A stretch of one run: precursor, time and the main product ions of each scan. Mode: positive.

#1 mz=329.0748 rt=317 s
strong (>30%): 165.0501 239.2325 249.1424 313.2730 329.0716
medium (5-30%): 109.0662 121.0238 145.1019 151.1440 153.0430 154.0887 183.1364 192.0734 195.1391 205.0870 235.2084 237.2335 244.1329 245.1123 251.1605 273.1961 282.6923 285.1469 285.2784 287.0089 311.1154 314.2816 327.1796

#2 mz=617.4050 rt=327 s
strong (>30%): 309.2018 331.1844
medium (5-30%): 149.0899 207.0961 230.0809 310.2041 313.1722 325.1682 331.1428 332.1877 333.2004 334.1983 343.1851
weak (<5%): 166.0942 217.0784 253.7913 281.2198 287.1505 316.1949 345.1871 393.1996 427.2198 471.8194 510.5874 565.3673 598.3574 600.3601 615.3538

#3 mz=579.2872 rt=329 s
strong (>30%): 291.1923 353.2630 579.2807
medium (5-30%): 230.9889 292.1968 293.1970 309.2025 313.1683 354.2639
weak (<5%): 173.1347 193.1894 249.0124 284.9288 288.8293 311.1680 315.1925 341.0519 464.3010 535.2055 548.2159 561.2701 577.3359

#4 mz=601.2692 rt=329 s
strong (>30%): 291.1893 601.2606
medium (5-30%): 198.9627 207.1009 245.0654 246.1551 267.9704 270.9940 292.1956 293.1949 295.1966 297.2023 308.1349 310.1975 313.1788 314.1738 315.1948 317.2098 325.1577 331.1765 333.2011 335.2251 345.0281 373.2249 477.0869 485.2863 599.2133 599.2681

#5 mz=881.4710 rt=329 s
strong (>30%): 595.2452
medium (5-30%): 148.0804 155.1059 193.0760 229.0887 238.1725 247.0867 261.1462 264.9733 282.9736 313.1750 343.1715 353.2624 357.1495 373.1519 381.2230 527.2413 559.2552 579.2761 593.3642 594.3716 596.2502 597.2438 601.2595 613.2570 614.2680 637.2641 770.8265

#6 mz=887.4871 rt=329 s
strong (>30%): 601.2605 602.2612
medium (5-30%): 230.9979 255.1534 286.9988 313.1739 313.2630 347.0014 349.1775 353.2654 354.2752 355.2775 451.1982 451.9807 453.1281 498.3249 574.0945 579.2772 595.2486 596.2667 601.1845 603.2582 613.2582 701.3630 793.3077
weak (<5%): 275.1138 449.2597 455.2193

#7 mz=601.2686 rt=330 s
strong (>30%): 291.1915 313.1732 601.2618
medium (5-30%): 122.1036 155.0986 178.9147 193.0845 203.1439 248.1036 257.0521 275.1266 292.1911 293.1313 295.2281 301.0698 302.9203 309.2010 310.2072 314.2764 317.2057 325.1760 327.1937 333.2057 343.1640 346.6609 436.7431 596.2712
weak (<5%): 173.1317

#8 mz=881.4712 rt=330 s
strong (>30%): 595.2463 596.2466 601.2643
medium (5-30%): 172.0048 189.0841 191.0268 231.0120 232.0629 246.9578 300.9961 313.1812 313.2031 325.1620 341.0656 353.2643 387.2393 453.2262 479.2567 481.0737 579.2797 580.2893 596.4693 597.2432 598.2415 613.2572 614.2817 640.2831 761.2971

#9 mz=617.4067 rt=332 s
strong (>30%): 207.0966 309.2037
medium (5-30%): 208.1004 229.0794 230.0815 310.2037 314.1807 315.1918 331.1821 331.2860 333.2005 334.2034 347.1531
weak (<5%): 135.0800 211.0609 217.0802 223.0681 247.0830 250.3097 261.2917 291.1942 311.2056 313.1694 325.1619 331.0687 343.1830 351.1819 487.2760

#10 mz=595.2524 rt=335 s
strong (>30%): 133.0885 144.9870 175.0725 201.0043 204.9454 207.0991 228.9444 264.9668 274.1081 275.2231 282.9737 309.2035 313.1993 314.2129 332.2250 343.1693 346.9277 369.2345 418.1646 483.1351 529.2440 554.2730 592.3516 592.8594
medium (5-30%): 154.9970 220.1168 296.1480 531.3066

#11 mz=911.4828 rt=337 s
strong (>30%): 601.2585 602.2630
medium (5-30%): 125.0974 169.0961 251.2012 261.0306 264.9737 280.1216 281.1085 288.9445 302.9930 371.1095 374.1756 406.2157 465.1896 471.2925 489.9103 518.3115 529.2942 545.1822 579.2744 595.2457 601.4681 613.2618 636.2592 683.1452 872.5988 895.1077

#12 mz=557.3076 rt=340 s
strong (>30%): 239.2347 313.2722 331.2829
medium (5-30%): 109.0995 123.1240 136.1157 168.0727 189.0840 243.0444 257.2471 259.1303 268.1531 273.1367 299.2145 301.1180 314.2736 315.1624 315.2835 332.2852 339.1456 372.1339 411.6896 418.2295 424.2672 448.9478 522.4203 539.2986 557.3120

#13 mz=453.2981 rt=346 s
strong (>30%): 99.0871 161.0264 207.1091 235.0987 270.1288 272.1181 279.1232 306.1366 313.1588 325.1627 331.1570 331.1949 337.1328 339.1928 355.1541 355.1991 359.1914 363.2341 369.0659 375.1080 377.0573 383.2041 401.2089 414.1611 421.2132 434.4127 437.3103 443.7088

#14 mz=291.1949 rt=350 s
strong (>30%): 275.1984 291.1913
medium (5-30%): 105.0722 107.0876 131.0833 133.1021 139.1108 147.1143 153.1333 159.1119 160.1234 165.1257 167.1424 177.1253 187.1107 191.1417 207.1376 227.1468 229.0797 229.1936 230.1655 241.0749 246.1572 247.2001 257.1898 276.1986 289.1748 289.2129

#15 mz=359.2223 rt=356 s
strong (>30%): 359.2184
medium (5-30%): 191.0666 192.0689 213.1237 231.0977 357.2010
weak (<5%): 92.0580 121.0232 143.0879 167.0712 175.0725 183.1188 192.1563 198.1452 227.2069 233.1556 237.1021 239.1462 274.9820 281.1738 281.2287 295.1794 299.1732 299.1962 315.2008 336.1613 339.1885 357.1455

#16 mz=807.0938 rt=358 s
strong (>30%): 727.1578 807.0853
medium (5-30%): 76.9510 131.0848 137.0580 157.0981 239.1407 253.1548 256.0640 267.1684 294.1343 295.1673 296.1711 355.1902 361.1549 369.2030 383.0916 401.0340 405.2341 456.2486 479.2011 481.2488 507.2654 539.2228 577.2811 608.1132 728.2903 786.3956

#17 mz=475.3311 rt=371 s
strong (>30%): 313.2724 475.3256
medium (5-30%): 109.0977 159.0652 183.0640 201.0708 239.2354 240.2393 257.2447 314.2757 341.2681 355.2791 457.3214
weak (<5%): 95.0875 100.0445 111.0460 127.0385 133.0657 143.0858 207.1323 219.0834 236.1476 254.1504 258.2473 311.2461 315.2749 415.1790 458.3187

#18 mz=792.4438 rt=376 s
strong (>30%): 792.4320
medium (5-30%): 49.0213 127.0372 135.1121 157.1004 183.1188 186.0800 207.1119 209.0182 219.1363 264.1236 313.2730 314.2715 320.2641 353.1949 397.2329 418.1889 427.2037 431.2241 499.1609 515.3145 564.2136 581.3110 583.2639 648.4306 729.3961 789.4316 790.4200

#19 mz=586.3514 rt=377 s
strong (>30%): 586.3448
medium (5-30%): 105.0751 123.1173 131.0823 142.9427 196.1359 223.1687 265.1791 275.0182 293.1277 295.2272 336.1503 373.2106 391.2250 401.2037 402.2070 419.2233 424.2140 444.2202 453.2090 463.7525 471.1757 473.2561 474.2656 528.2003 533.2625 539.7629 551.0394

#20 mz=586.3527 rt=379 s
strong (>30%): 586.3459
medium (5-30%): 401.2022
weak (<5%): 227.1049 229.0859 263.1348 275.1230 301.1539 302.1509 350.2201 373.2080 383.1456 384.2217 386.1514 391.2181 397.1888 402.2031 417.1985 428.2398 435.2469 436.2482 473.2630 474.2598 515.3185 516.3059 532.3984 566.1396 571.3891 583.3205

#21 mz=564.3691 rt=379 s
strong (>30%): 564.3624
medium (5-30%): 99.9787 132.1046 168.1347 171.1210 186.1449 187.1494 196.1312 200.1057 206.1639 214.1431 276.1748 276.2013 314.1977 318.2194 383.2937 385.2639 390.2769 390.9221 391.2370 435.6996 455.2623 465.2927 529.8187 546.3734 561.3351 561.3828 562.4124

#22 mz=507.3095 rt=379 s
strong (>30%): 122.0684 147.0868 151.0087 177.1115 183.0812 215.0874 273.1500 291.0834 298.1689 310.6700 313.2680 323.1666 339.2117 339.2942 385.1430 428.1876 442.2258 451.0634 460.2062 467.2138 468.7768 493.3571 503.3633 504.2970 504.4535 504.8022 505.2495 505.3151

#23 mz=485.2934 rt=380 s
strong (>30%): 485.2870
medium (5-30%): 134.0039 243.1687 253.1293 259.0536 260.0829 267.1243 313.1729 313.2793 318.2126 322.6873 341.2015 351.1862 352.1821 355.1803 365.1425 372.1379 401.1889 402.2301 412.2312 419.1737 429.7293 447.1112 451.2240 452.3155 466.2721 473.2087 482.3832

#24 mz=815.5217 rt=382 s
strong (>30%): 143.0880 147.0917 163.1093 177.1805 185.1473 203.0362 211.1532 239.2357 258.2022 313.2692 314.2816 323.1775 327.2514 385.2095 399.2778 419.1788 430.2578 432.2211 433.1982 436.7307 445.2069 480.8555 515.3136 516.3207 517.3253 585.2709 599.8783 656.4587

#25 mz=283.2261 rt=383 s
strong (>30%): 266.1446 275.1500 283.2226
medium (5-30%): 130.9998 143.0952 147.0327 149.0113 156.0342 158.9947 159.0224 163.0509 163.1477 170.9962 263.2286 268.2107
weak (<5%): 113.0918 123.0910 153.1196 155.1012 156.1432 189.0295 189.1677 209.0962 217.0477 242.9951 245.2251 263.0575 266.2209

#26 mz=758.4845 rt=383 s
strong (>30%): 512.3096 512.8136
medium (5-30%): 266.1430 275.1493 327.2371 332.2791 347.1662 419.2360 431.2825 431.7773 513.3180 513.8141 515.3155 531.2802 755.4382 758.4751
weak (<5%): 146.9832 163.0560 405.2740 408.1962 426.7188 445.2420 462.0401 503.3056 511.8389 514.2966 536.3240 577.5248

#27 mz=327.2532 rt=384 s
strong (>30%): 327.2484
medium (5-30%): 95.0846 98.9980 117.0545 139.0220 143.0809 147.1159 159.1077 171.1290 175.0937 185.0282 191.1452 230.9973 241.2020 250.1867 251.1825 255.1634 259.1403 264.0818 274.1841 275.1803 297.2728 302.1733 309.2256 313.2730 325.1593 325.2168 325.2706

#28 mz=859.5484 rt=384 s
strong (>30%): 515.3180 859.5367
medium (5-30%): 182.0808 275.1572 305.1347 331.2821 365.2053 369.2144 371.1600 373.0911 393.0267 401.1574 420.2351 471.2238 516.3221 549.3267 584.2744 608.7050 856.5244 857.4681
weak (<5%): 266.1397 281.0387 415.1967 437.2770 468.2818 493.2602 584.1012 629.2148

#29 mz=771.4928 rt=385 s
strong (>30%): 771.4855
medium (5-30%): 421.2310 496.2616 515.3299 769.4335
weak (<5%): 188.0544 230.0872 245.1903 313.2714 314.2764 370.1364 385.2407 393.2988 403.2528 430.2593 434.2261 437.1800 450.1129 457.2350 478.2359 483.2589 497.3114 548.3518 593.4460 671.8413 685.3846 701.3007 710.1148

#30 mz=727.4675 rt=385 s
strong (>30%): 727.4588
medium (5-30%): 129.0508 170.9987 183.0031 218.1222 229.0769 253.1103 262.1575 331.2155 341.1906 361.2401 373.2224 407.9266 421.1656 531.2825 581.4581 617.2939
weak (<5%): 79.0426 185.0714 319.2108 323.1094 361.3323 375.1888 461.3727 549.2191 553.5142 627.1741 655.3677

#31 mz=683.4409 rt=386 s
strong (>30%): 683.4326
medium (5-30%): 135.0728 179.1011 217.0447 248.1005 266.2143 313.2797 321.1839 323.2168 345.2043 361.2346 367.2662 369.2424 379.7288 389.2043 390.2574 391.2371 413.1370 425.7570 438.6878 440.1481 490.0955 512.3219 513.3007 520.7338 668.4047 677.0103 681.4506

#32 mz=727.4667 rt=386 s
strong (>30%): 727.4589
medium (5-30%): 683.3742
weak (<5%): 179.1117 184.0708 186.1506 190.0843 218.9901 223.0588 251.1634 259.1016 313.2785 317.2062 339.1897 345.8867 361.2528 363.2454 389.2710 394.2466 403.1487 475.2285 496.3058 537.2550 640.0949 641.3416 657.8411 702.3129 714.7525 725.4260

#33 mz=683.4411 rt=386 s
strong (>30%): 683.4315
medium (5-30%): 70.9243 216.1161 219.0166 235.0682 252.9709 275.1504 287.1272 311.0700 313.2609 314.2904 317.2168 331.1985 343.2561 345.1541 359.1261 363.1749 387.2708 397.0773 418.2337 437.3297 512.3084 512.8206 591.7645 614.3253 667.3145 680.3663 681.3933

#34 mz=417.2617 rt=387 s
strong (>30%): 130.9980 134.0915 158.0048 181.0749 183.1027 194.0966 233.1101 238.1174 266.1458 275.1583 287.1584 311.0630 317.2041 321.2402 352.2044 371.2515 417.2586
medium (5-30%): 139.0034 155.0738 156.0345 171.0611 200.1536 213.9300 265.1014 273.1401 355.2186 375.1851 393.2042

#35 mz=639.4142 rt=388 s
strong (>30%): 639.4059
medium (5-30%): 153.0876 190.9581 265.1892 287.1511 293.2099 326.9779 332.0252 336.1288 337.2354 359.2056 383.2238 394.7353 464.2933 476.3012 492.2308 496.7719 503.2090 507.2338 512.8165 540.2676 553.7720 554.2462 587.4443 617.3091 625.3912 637.3906 637.4445

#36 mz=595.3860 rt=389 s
strong (>30%): 595.3814
medium (5-30%): 118.1272 187.1297 190.0845 201.1264 211.0521 213.0403 218.1135 239.1415 265.1049 265.9579 266.1495 283.2254 285.0940 289.2900 301.1391 315.1699 317.1995 341.2018 350.7010 363.1433 363.1885 364.7077 439.7852 487.0031 512.3410 537.1679 569.3365

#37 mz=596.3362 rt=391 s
strong (>30%): 596.3300
medium (5-30%): 99.0456 111.1214 155.0070 230.1115 235.0959 275.1588 301.1445 313.2702 317.2038 335.1226 336.1908 338.1351 363.1851 367.9992 409.3109 417.7173 422.2081 427.7391 434.2263 435.7291 443.4737 505.1202 535.8355 567.7134 584.9818 593.3596 594.2696

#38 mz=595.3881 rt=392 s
strong (>30%): 595.3804
medium (5-30%): 142.0592
weak (<5%): 107.0513 127.0464 131.0871 155.0642 161.1303 170.1308 178.0242 203.0393 226.0089 227.1233 232.0936 244.1291 261.0980 271.1456 292.9955 302.1418 310.1726 345.0956 355.2297 363.1865 381.2008 384.1950 473.2225 500.9690 502.4179 509.3613

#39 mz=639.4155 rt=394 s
strong (>30%): 639.4068
weak (<5%): 119.0831 137.0930 168.0601 183.1029 196.1445 214.1137 216.0988 227.1232 271.1534 289.1310 301.1379 302.1445 331.1735 331.2224 361.2318 363.2102 403.2251 455.7598 458.6538 471.3017 473.3564 475.1249 505.7826 553.3017 554.2963 600.0200 635.4612

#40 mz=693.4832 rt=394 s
strong (>30%): 257.1034 343.2196 359.2190 361.2402 362.2375 415.2397 419.1822
medium (5-30%): 127.1451 133.0886 138.0571 161.0569 181.0992 183.1164 187.0698 191.0658 215.1460 219.1524 375.2241 383.1811 393.1807 397.1967 417.2554 419.2498 445.2466 467.3993 552.3960 637.0783 691.3763

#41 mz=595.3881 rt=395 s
strong (>30%): 595.3803
weak (<5%): 149.0996 156.0320 156.0792 169.1143 185.0822 215.0967 218.0780 230.1173 232.1144 243.1157 271.1520 274.1212 284.1669 309.1808 313.2710 317.1728 317.2105 319.2197 331.2883 392.1705 425.7158 469.2279 509.2688 510.2777 557.4826 566.0306 593.3135

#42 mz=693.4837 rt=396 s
strong (>30%): 191.0688 359.2145 513.3513
medium (5-30%): 149.1336 161.0921 175.1094 213.0391 215.0552 215.1107 231.0331 243.0104 275.1129 279.1032 313.2712 357.1959 358.2101 360.2235 367.2814 375.2027 383.2122 394.1556 413.1409 417.2220 419.1826 439.2673 513.3248 574.8774 691.3529

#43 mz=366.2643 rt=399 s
strong (>30%): 366.2589
medium (5-30%): 87.0187 128.0579 144.9296 153.1319 175.1490 177.1090 179.0559 185.1419 195.0992 260.1184 271.0620 273.1009 278.8973 282.0273 311.1932 318.1983 319.1967 325.1198 330.2396 334.1910 349.8107 356.1678 358.2142 364.2140 364.2465

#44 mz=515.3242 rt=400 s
strong (>30%): 515.3180
medium (5-30%): 196.0360 481.1969
weak (<5%): 193.0130 196.9651 203.0479 209.0763 215.0615 239.2372 243.2375 263.1192 275.1213 276.1023 302.2216 317.1912 361.1855 376.1696 403.9293 409.2108 447.0449 449.9238 469.2218 472.1712 483.0149 494.2958 498.1888 500.7688 513.2996

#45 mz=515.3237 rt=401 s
strong (>30%): 515.3185
medium (5-30%): 121.0656 146.9977 149.0585 179.1439 189.1226 201.0418 246.0827 255.1762 273.1503 313.2739 314.2802 327.0032 330.1167 340.2246 387.2556 403.1947 409.2063 436.4981 457.1886 460.7491 482.2548 483.3250 489.2767 498.3748 512.2309 512.3015 513.3074

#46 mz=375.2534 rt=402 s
strong (>30%): 111.0501 121.0613 125.1310 142.0282 165.0854 171.0665 173.0041 187.0290 201.0477 203.1044 225.0044 276.1195 285.1457 295.1046 297.1905 300.1694 314.2802 315.1970 333.1360 333.2014 335.1917 337.6742 338.2377 342.2063 343.0279 353.2027 360.2136 373.2310

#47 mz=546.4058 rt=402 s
strong (>30%): 62.0737 119.0527 141.0621 150.0686 156.0744 178.9601 197.1605 215.0847 223.0947 349.1857 368.8742 379.2018 383.2084 386.2496 387.2986 403.2197 404.2249 423.2968 436.2611 441.3268 441.4397 449.4294 465.2417 465.2975 472.2831 494.8043 529.3706 543.3498

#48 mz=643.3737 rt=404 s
strong (>30%): 643.3650
medium (5-30%): 313.2717 333.2008 387.1235 497.3085 640.4082
weak (<5%): 127.0359 133.1044 151.1505 170.0447 188.1764 257.2495 313.3136 330.1776 331.1970 332.1698 332.2387 332.9937 335.1885 353.0714 405.2213 498.3129 499.3018 500.1395 623.2626 639.4022 640.9824 641.4180

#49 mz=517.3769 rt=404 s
strong (>30%): 515.3157 517.3699
weak (<5%): 145.1835 149.0606 168.1475 175.1145 175.1567 202.0191 217.0240 225.0966 226.9398 263.1314 268.0976 280.1648 313.1691 356.1823 359.1711 359.7296 371.2206 385.2091 387.2745 391.7172 401.2684 429.2093 430.2160 451.1519 471.1799 476.2180

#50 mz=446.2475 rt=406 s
strong (>30%): 446.2420
medium (5-30%): 116.0695
weak (<5%): 140.9226 165.9894 185.1393 187.0753 203.1781 205.0920 207.0950 208.1044 225.0671 226.9462 243.9517 247.1360 288.1199 289.1382 330.1637 331.9854 337.2341 346.2610 357.1715 360.2438 365.1982 381.2122 403.1704 411.2502 427.3153 444.3802

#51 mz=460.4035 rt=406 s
strong (>30%): 460.4005
medium (5-30%): 76.9719 98.0438 111.0386 123.9959 127.0385 133.0840 140.0757 142.0591 156.0733 231.0939 259.1852 313.2735 313.3669 315.1762 337.1626 353.1961 373.1719 377.1920 381.2394 390.1712 410.1409 417.2456 434.2762 441.3159 441.4188 443.3696 457.3020

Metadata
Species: Cyanobacteria
Acquired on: maXis
Preparation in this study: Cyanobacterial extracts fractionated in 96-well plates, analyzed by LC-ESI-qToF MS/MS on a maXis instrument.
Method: LC-ESI-qToF MS/MS, maXis
Study: Cyanobacteria
MassIVE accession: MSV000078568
